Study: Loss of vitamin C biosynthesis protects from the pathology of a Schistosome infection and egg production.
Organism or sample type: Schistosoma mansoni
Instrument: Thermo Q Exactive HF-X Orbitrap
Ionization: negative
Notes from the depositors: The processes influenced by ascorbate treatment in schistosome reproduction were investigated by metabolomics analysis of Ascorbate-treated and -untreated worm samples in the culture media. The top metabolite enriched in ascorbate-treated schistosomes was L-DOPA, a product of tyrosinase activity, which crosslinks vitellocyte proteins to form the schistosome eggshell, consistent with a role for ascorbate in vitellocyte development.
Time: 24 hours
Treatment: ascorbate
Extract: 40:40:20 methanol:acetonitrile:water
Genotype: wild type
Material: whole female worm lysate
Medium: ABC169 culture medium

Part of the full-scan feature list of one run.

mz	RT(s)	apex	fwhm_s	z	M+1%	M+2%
108.902	357	2.1e6	13	-	-	-
192.067	357	3.7e5	65	-	-	-
150.033	357	3.5e5	8	-	-	-
165.040	357	3.2e5	10	-	-	-
254.939	357	3.2e5	10	-	-	-
376.119	357	3.0e5	16	-	-	-
224.166	357	2.8e5	19	-	-	-
173.968	357	2.7e5	10	-	-	-
157.051	357	1.6e5	20	-	-	-
268.105	357	1.4e5	26	-	-	-
130.889	357	1.4e5	9	-	-	-
118.969	357	1.1e5	22	-	-	-
300.749	357	9.4e4	9	-	-	-
245.114	358	1.6e6	17	-	-	-
229.083	358	1.3e6	16	1	13	-
147.030	358	4.2e5	17	-	-	-
112.988	358	4.1e5	22	-	-	-
234.010	358	3.2e5	20	-	-	-
309.171	358	3.1e5	19	-	-	-
87.027	358	2.3e5	13	-	-	-
228.010	358	2.1e5	11	-	-	-
438.134	358	2.0e5	15	-	-	-
292.167	358	1.9e5	13	-	-	-
159.066	358	1.7e5	22	-	-	-
293.176	358	1.7e5	22	-	-	-
284.775	358	1.7e5	9	-	-	-
364.155	358	1.5e5	15	-	-	-
283.192	358	1.3e5	11	-	-	-
239.051	358	1.1e5	65	-	-	-
292.073	358	1.1e5	17	-	-	-
286.772	358	1.1e5	11	-	-	-
268.801	358	9.4e4	13	-	-	-
134.036	360	1.9e6	22	-	-	-
402.117	360	1.2e6	14	1	15	30
208.986	360	1.1e6	37	1	10	38
139.043	360	1.1e6	10	-	-	-
232.033	360	9.8e5	24	-	-	-
232.013	360	9.7e5	20	-	-	-
116.025	360	9.2e5	20	-	-	-
173.009	360	9.1e5	19	-	-	-
117.001	360	8.0e5	19	-	-	-
111.009	360	6.0e5	22	-	-	-
150.031	360	4.8e5	20	-	-	-
102.020	360	4.5e5	20	-	-	-
103.022	360	4.0e5	18	-	-	-
327.182	360	2.9e5	20	-	-	-
152.872	360	2.9e5	15	-	-	-
387.079	360	2.3e5	7	-	-	-
154.869	360	2.0e5	15	-	-	-
158.871	360	1.9e5	11	-	-	-
184.062	360	1.8e5	34	-	-	-
154.062	360	1.5e5	13	-	-	-
238.109	360	1.4e5	11	-	-	-
160.868	360	1.4e5	11	-	-	-
290.089	360	1.4e5	11	-	-	-
417.180	360	1.3e5	17	-	-	-
115.004	360	1.2e5	23	-	-	-
157.062	360	1.2e5	17	-	-	-
93.035	360	1.1e5	10	-	-	-
515.740	360	9.0e4	11	-	-	-
300.491	360	8.9e4	25	-	-	-
196.056	360	8.8e4	25	-	-	-
167.837	361	7.8e5	8	-	-	-
88.004	361	5.8e5	20	-	-	-
226.013	361	5.1e5	25	-	-	-
351.102	361	4.9e5	10	1	21	-
140.072	361	2.8e5	31	-	-	-
273.125	361	2.7e5	9	-	-	-
162.839	361	2.3e5	16	-	-	-
237.125	361	2.1e5	19	-	-	-
184.984	361	2.0e5	44	-	-	-
94.982	361	1.8e5	11	-	-	-
158.061	361	1.5e5	27	-	-	-
195.024	361	1.4e5	15	-	-	-
160.842	361	1.3e5	13	-	-	-
447.090	361	1.2e5	7	-	-	-
94.998	361	1.2e5	14	-	-	-
305.082	361	1.1e5	8	-	-	-
87.010	361	8.9e4	16	-	-	-
156.030	361	8.9e4	14	-	-	-
130.957	362	9.5e5	18	-	-	-
112.999	362	4.1e5	30	-	-	-
132.954	362	3.8e5	17	-	-	-
233.020	362	2.3e5	10	-	-	-
235.021	362	2.2e5	18	-	-	-
96.988	362	1.7e5	6	-	-	-
247.014	362	1.5e5	11	-	-	-
215.051	362	1.1e5	13	-	-	-
144.067	362	1.1e5	24	-	-	-
132.868	363	1.1e6	23	-	-	-
145.014	363	2.7e5	15	-	-	-
179.014	363	1.5e5	37	-	-	-
293.028	363	1.4e5	20	-	-	-
258.075	363	1.3e5	15	-	-	-
406.091	363	1.3e5	16	-	-	-
164.035	363	1.3e5	32	-	-	-
165.067	365	1.0e5	23	-	-	-
165.058	365	8.4e4	22	-	-	-
389.125	366	9.7e4	15	-	-	-
410.967	366	9.4e4	8	-	-	-
